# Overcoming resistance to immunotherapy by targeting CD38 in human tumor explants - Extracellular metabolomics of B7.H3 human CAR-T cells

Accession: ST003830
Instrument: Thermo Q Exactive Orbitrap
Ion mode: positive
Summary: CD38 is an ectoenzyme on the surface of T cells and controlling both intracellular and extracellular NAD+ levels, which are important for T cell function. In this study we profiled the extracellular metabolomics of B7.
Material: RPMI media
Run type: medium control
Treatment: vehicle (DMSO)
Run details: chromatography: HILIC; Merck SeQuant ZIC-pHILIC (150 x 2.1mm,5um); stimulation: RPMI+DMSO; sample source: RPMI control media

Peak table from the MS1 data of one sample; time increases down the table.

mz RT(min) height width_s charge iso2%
100.051 6.37 6.9e5 9 - -
241.082 6.37 6.0e5 37 - -
107.066 6.37 5.3e5 15 - -
190.075 6.37 4.8e5 9 - -
119.069 6.37 4.4e5 22 - -
282.120 6.39 7.0e5 13 - -
105.001 6.39 5.9e5 16 - -
85.029 6.39 5.5e5 18 - -
196.097 6.39 4.1e5 22 - -
150.054 6.41 2.6e6 22 - -
133.028 6.41 7.4e5 5 - -
135.003 6.41 6.2e5 32 - -
150.011 6.41 5.3e5 13 - -
236.077 6.41 5.0e5 17 - -
107.060 6.41 3.7e5 15 - -
177.102 6.43 7.3e5 15 - -
213.123 6.43 6.7e5 18 - -
291.116 6.43 5.4e5 13 - -
135.036 6.43 4.4e5 23 - -
149.071 6.43 3.9e5 36 - -
167.082 6.45 2.4e6 25 - -
138.055 6.45 2.0e6 18 1 -
203.082 6.45 8.5e5 46 - -
172.108 6.47 1.5e6 29 - -
213.087 6.47 1.5e6 28 - -
253.080 6.47 8.4e5 25 - -
217.118 6.47 5.9e5 17 - -
103.058 6.47 5.1e5 20 - -
156.077 6.47 4.6e5 9 - -
199.064 6.49 5.0e5 14 - -
126.055 6.49 4.1e5 52 - -
253.109 6.51 1.1e6 12 1 -
238.109 6.51 8.4e5 12 - -
270.135 6.51 7.9e5 12 - -
232.101 6.51 7.2e5 37 - -
133.038 6.51 4.1e5 18 - -
90.091 6.53 3.1e6 12 1 -
275.091 6.53 9.9e5 8 - -
263.124 6.53 6.5e5 20 - -
373.113 6.53 6.2e5 10 - -
273.108 6.53 4.6e5 31 - -
266.075 6.55 2.5e6 13 1 -
374.109 6.55 1.1e6 10 - -
221.113 6.55 1.0e6 16 1 -
269.124 6.55 7.2e5 28 - -
374.136 6.55 4.1e5 10 - -
487.179 6.57 2.5e6 10 1 -
178.123 6.57 9.0e5 27 - -
230.102 6.57 4.9e5 24 - -
130.061 6.57 4.4e5 15 - -
232.082 6.60 3.0e6 20 - -
90.055 6.60 2.0e6 28 - -
204.087 6.60 1.5e6 27 - -
186.076 6.60 7.3e5 25 - -
189.087 6.60 5.9e5 30 - -
159.077 6.62 3.1e6 16 1 -
141.066 6.64 3.5e6 15 1 -
261.108 6.64 1.5e6 24 - -
224.113 6.66 3.8e5 19 - -
264.108 6.68 6.4e5 17 - -
205.138 6.72 2.6e6 16 - -
166.108 6.72 1.9e6 14 - -
178.108 6.72 5.1e5 19 - -
172.133 6.74 2.2e6 53 1 -
166.098 6.74 1.6e6 20 1 -
119.082 6.74 1.5e6 29 - -
160.097 6.74 9.6e5 20 - -
196.145 6.74 8.2e5 23 - -
111.055 6.74 6.0e5 27 - -
86.060 6.74 5.0e5 45 - -
245.113 6.74 4.8e5 17 - -
295.104 6.74 4.6e5 31 - -
186.096 6.74 4.6e5 34 - -
74.060 6.74 4.1e5 43 - -
155.107 6.74 3.9e5 33 - -
222.088 6.74 3.8e5 32 - -
114.092 6.76 1.5e6 64 1 -
177.087 6.76 8.0e5 14 - -
286.105 6.76 7.0e5 14 - -
222.097 6.76 6.3e5 31 - -
129.066 6.76 4.8e5 15 - -
168.139 6.76 4.8e5 65 - -
109.101 6.76 3.8e5 42 - -
234.077 6.78 1.8e6 38 - -
228.196 6.78 1.0e6 51 1 -
214.119 6.78 7.4e5 24 - -
276.090 6.78 6.9e5 24 - -
261.121 6.78 5.1e5 38 - -
145.072 6.78 4.5e5 12 - -
236.055 6.78 4.0e5 22 - -
294.101 6.80 3.6e6 28 - -
239.139 6.80 2.1e6 56 1 -
158.154 6.80 1.8e6 22 1 -
186.160 6.80 1.5e6 36 - -
237.087 6.80 1.2e6 20 1 -
137.071 6.80 1.1e6 21 - -
263.076 6.80 7.5e5 58 - -
205.104 6.80 5.6e5 14 - -
243.060 6.80 5.6e5 13 - -
154.086 6.80 5.5e5 19 - -
